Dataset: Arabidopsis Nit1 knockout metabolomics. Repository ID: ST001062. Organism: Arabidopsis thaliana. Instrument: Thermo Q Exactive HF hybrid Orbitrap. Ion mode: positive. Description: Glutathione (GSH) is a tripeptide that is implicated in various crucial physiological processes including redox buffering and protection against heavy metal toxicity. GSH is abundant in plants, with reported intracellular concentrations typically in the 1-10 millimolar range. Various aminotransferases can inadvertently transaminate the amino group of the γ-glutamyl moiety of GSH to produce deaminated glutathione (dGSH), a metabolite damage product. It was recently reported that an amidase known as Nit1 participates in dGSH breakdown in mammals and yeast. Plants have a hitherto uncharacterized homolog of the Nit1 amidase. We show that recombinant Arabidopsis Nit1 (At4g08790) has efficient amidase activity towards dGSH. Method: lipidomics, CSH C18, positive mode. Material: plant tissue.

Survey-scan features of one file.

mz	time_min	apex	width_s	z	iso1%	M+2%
641.515	4.79	1.8e6	3	1	48	-
841.523	4.79	5.4e5	2	1	55	-
589.520	4.79	4.3e5	2	-	-	-
325.221	4.79	4.3e5	8	-	-	-
194.121	4.79	3.4e5	10	-	-	-
276.199	4.79	3.4e5	14	-	-	-
712.493	4.79	3.3e5	5	-	-	-
903.564	4.80	2.7e6	2	1	62	23
236.168	4.80	1.9e6	12	-	-	-
923.517	4.80	1.6e6	2	1	69	41
760.594	4.80	9.2e5	2	1	48	-
769.487	4.80	8.8e5	4	1	50	-
909.537	4.80	8.0e5	2	1	67	39
838.555	4.80	7.2e5	4	1	50	-
395.368	4.80	7.1e5	3	1	32	-
937.588	4.80	7.1e5	4	1	66	34
209.081	4.80	5.0e5	2	-	-	-
886.557	4.80	5.0e5	3	1	62	-
247.167	4.80	5.0e5	11	-	-	-
369.352	4.80	4.3e5	3	-	-	-
778.562	4.80	4.2e5	2	-	-	-
800.537	4.80	4.0e5	4	-	-	-
132.138	4.80	3.0e5	9	-	-	-
784.489	4.80	8.1e5	3	1	41	-
187.062	4.80	7.6e5	12	-	-	-
797.519	4.80	5.8e5	3	1	55	-
436.343	4.80	5.0e5	8	1	36	-
230.141	4.80	3.1e5	2	-	-	-
214.102	4.81	1.3e6	13	-	-	-
216.095	4.81	9.4e5	12	-	-	-
787.534	4.82	2.9e6	3	1	47	15
366.264	4.82	1.1e6	12	1	29	-
300.145	4.82	9.4e5	12	-	-	-
773.519	4.82	8.9e5	3	1	43	-
478.390	4.82	5.8e5	9	-	-	-
214.074	4.82	5.3e5	11	-	-	-
214.071	4.82	3.3e5	7	-	-	-
700.574	4.83	2.3e6	3	1	39	13
324.217	4.83	1.9e6	10	-	-	-
301.141	4.83	1.6e6	7	1	17	-
722.555	4.83	1.5e6	2	1	46	6
927.489	4.83	9.7e5	2	1	67	37
156.113	4.83	8.0e5	11	-	-	-
864.588	4.83	7.3e5	3	1	58	-
258.098	4.83	5.6e5	11	-	-	-
724.490	4.83	5.4e5	3	1	45	-
567.421	4.83	5.0e5	4	1	51	-
963.618	4.83	4.4e5	4	-	-	-
748.550	4.83	4.3e5	4	1	57	-
660.944	4.83	4.1e5	4	-	-	-
413.267	4.83	3.7e5	6	1	34	-
214.031	4.83	3.4e5	6	-	-	-
228.105	4.84	5.2e5	11	-	-	-
883.538	4.85	2.0e6	3	1	61	-
744.562	4.85	1.5e6	3	1	48	12
747.609	4.85	1.4e6	7	1	48	-
764.532	4.85	9.9e5	6	-	-	-
411.363	4.85	9.8e5	3	1	44	-
919.559	4.85	9.0e5	9	-	-	-
200.074	4.85	7.6e5	12	-	-	-
350.255	4.85	7.2e5	12	-	-	-
749.518	4.85	6.4e5	3	1	62	-
767.483	4.85	6.2e5	4	1	49	-
660.443	4.85	3.9e5	4	1	21	-
405.786	4.85	3.9e5	2	-	-	-
641.262	4.85	3.8e5	2	-	-	-
921.572	4.85	3.7e5	7	-	-	-
187.058	4.86	5.6e5	12	1	14	-
233.112	4.86	5.5e5	15	-	-	-
188.055	4.86	5.4e5	10	-	-	-
144.175	4.86	3.6e5	12	-	-	-
212.074	4.86	3.5e5	11	-	-	-
810.564	4.86	3.5e5	3	1	43	-
137.873	4.86	3.3e5	3	-	-	-
944.647	4.86	3.1e5	3	1	32	-
800.656	4.86	3.1e5	3	1	65	-
913.588	4.86	9.8e5	3	1	60	-
908.632	4.86	8.3e5	3	1	45	-
214.106	4.86	5.7e5	7	-	-	-
192.639	4.86	4.2e5	3	-	-	-
691.512	4.86	4.2e5	7	-	-	-
192.139	4.86	3.5e5	12	-	-	-
569.436	4.86	3.1e5	3	-	-	-
766.538	4.87	3.7e6	2	1	51	9
792.557	4.87	1.2e6	4	-	-	-
242.121	4.87	6.2e5	12	-	-	-
214.109	4.88	3.1e5	9	-	-	-
142.004	4.88	3.0e5	13	-	-	-
850.597	4.88	2.8e6	4	1	56	14
613.267	4.88	1.5e6	3	1	36	-
891.564	4.88	1.4e6	5	1	66	21
425.802	4.88	1.0e6	4	2	53	-
576.497	4.88	3.9e5	2	-	-	-
209.081	4.88	3.9e5	7	-	-	-
368.235	4.88	3.8e5	2	1	19	-
603.536	4.89	3.3e6	3	1	45	9
604.495	4.89	2.3e6	3	1	34	-
880.592	4.89	2.3e6	3	1	49	-
863.566	4.89	1.4e6	3	1	41	-
869.544	4.89	8.0e5	3	1	69	33
